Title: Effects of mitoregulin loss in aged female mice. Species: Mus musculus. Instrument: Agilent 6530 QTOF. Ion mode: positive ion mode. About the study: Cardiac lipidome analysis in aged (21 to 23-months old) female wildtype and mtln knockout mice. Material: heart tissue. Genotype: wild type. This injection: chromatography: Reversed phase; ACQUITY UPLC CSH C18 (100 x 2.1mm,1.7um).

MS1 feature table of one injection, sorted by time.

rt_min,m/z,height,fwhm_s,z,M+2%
3.56,198.149,5.3e3,6,-,-
3.56,459.414,4.6e3,6,1,-
3.56,476.322,3.7e3,40,-,-
3.56,737.565,3.3e3,5,1,-
3.56,104.131,3.3e3,14,-,-
3.56,457.400,2.8e3,6,-,-
3.56,183.137,2.4e3,6,-,-
3.56,390.280,2.3e3,9,-,-
3.56,135.118,2.2e3,13,-,-
3.56,402.336,1.9e3,6,-,-
3.56,334.275,1.7e3,4,-,-
3.56,715.585,1.7e3,3,-,-
3.56,507.335,1.6e3,6,-,-
3.57,380.277,1.9e4,6,1,5
3.57,396.251,9.0e3,6,-,-
3.57,193.143,2.8e3,6,-,-
3.57,453.175,1.8e3,5,-,-
3.58,395.245,6.2e3,8,3,-
3.58,574.371,2.5e3,13,2,-
3.59,382.368,1.8e4,6,1,6
3.61,1183.712,8.1e3,7,1,63
3.61,720.783,2.1e3,55,-,-
3.61,588.380,1.8e3,59,-,-
3.61,450.357,1.6e3,8,-,-
3.63,427.305,1.1e4,5,-,-
3.63,326.305,5.4e3,7,1,13
3.63,748.957,2.5e3,7,2,-
3.63,422.347,2.4e3,6,-,-
3.63,338.340,2.3e3,9,-,-
3.63,378.332,1.9e3,9,-,-
3.63,1004.676,1.7e3,3,1,-
3.64,546.432,2.3e4,5,1,9
3.64,497.289,1.7e4,6,1,15
3.64,504.389,1.4e4,6,1,-
3.64,381.299,1.3e4,4,1,-
3.64,560.452,9.7e3,6,1,10
3.64,256.263,7.1e3,6,1,-
3.64,558.436,5.8e3,6,1,-
3.64,465.337,5.2e3,6,-,-
3.64,598.393,2.1e3,7,-,-
3.64,518.395,2.1e3,5,-,-
3.64,720.449,1.9e3,50,-,-
3.65,708.955,1.3e4,9,2,-
3.65,399.312,6.4e3,6,-,-
3.65,550.383,3.4e3,6,1,-
3.65,532.419,2.7e3,4,1,-
3.65,490.376,1.7e3,5,-,-
3.67,608.392,5.5e3,8,1,-
3.67,472.973,2.1e3,10,3,-
3.67,117.055,1.6e3,4,-,-
3.68,1117.612,8.1e3,4,1,25
3.69,637.306,1.3e4,5,1,10
3.69,682.366,1.0e4,5,1,11
3.69,675.262,5.2e3,4,1,-
3.69,736.412,4.2e3,4,1,-
3.69,405.288,2.4e3,6,-,-
3.69,377.318,1.8e3,9,-,-
3.69,1361.708,1.7e3,3,-,-
3.69,711.402,1.6e3,4,-,-
3.70,532.293,2.9e3,4,-,-
3.70,531.675,1.7e3,7,3,-
3.72,306.204,1.6e3,3,-,-
3.74,535.675,6.0e3,6,3,-
3.74,400.344,3.0e3,5,-,-
3.74,566.346,2.0e3,9,-,-
3.74,409.766,1.7e3,11,-,-
3.75,365.266,2.3e4,5,1,-
3.75,283.263,2.0e4,5,1,-
3.75,343.284,9.1e3,5,1,-
3.75,803.007,7.5e3,6,2,-
3.75,546.019,7.4e3,12,1,-
3.75,546.687,6.3e3,11,3,-
3.75,818.525,6.2e3,12,2,-
3.75,635.092,4.2e3,63,-,-
3.75,265.253,2.4e3,6,-,-
3.75,635.422,2.3e3,29,-,-
3.75,410.269,2.3e3,11,-,-
3.76,679.418,2.5e3,4,-,-
3.77,500.274,5.1e3,4,2,-
3.77,501.276,3.3e3,4,2,-
3.77,674.461,3.1e3,4,1,-
3.77,999.536,2.2e3,4,1,-
3.77,366.331,2.0e3,14,-,-
3.77,168.121,1.9e3,216,-,-
3.78,448.363,2.5e4,5,1,8
3.78,469.294,7.1e3,6,1,13
3.78,413.327,6.9e3,6,1,-
3.78,437.345,3.5e3,6,-,-
3.78,867.559,2.4e3,43,-,-
3.78,525.689,1.9e3,35,-,-
3.78,758.461,1.7e3,16,1,-
3.80,431.336,8.7e3,5,1,-
3.80,476.070,3.7e3,51,2,-
3.80,806.646,2.5e3,4,1,-
3.80,476.822,1.6e3,36,-,-
3.81,455.453,1.4e4,6,1,-
3.81,356.350,5.5e3,41,-,-
3.81,399.392,4.3e3,7,-,-
3.81,441.787,2.6e3,9,-,-
3.81,547.108,2.2e3,5,-,-
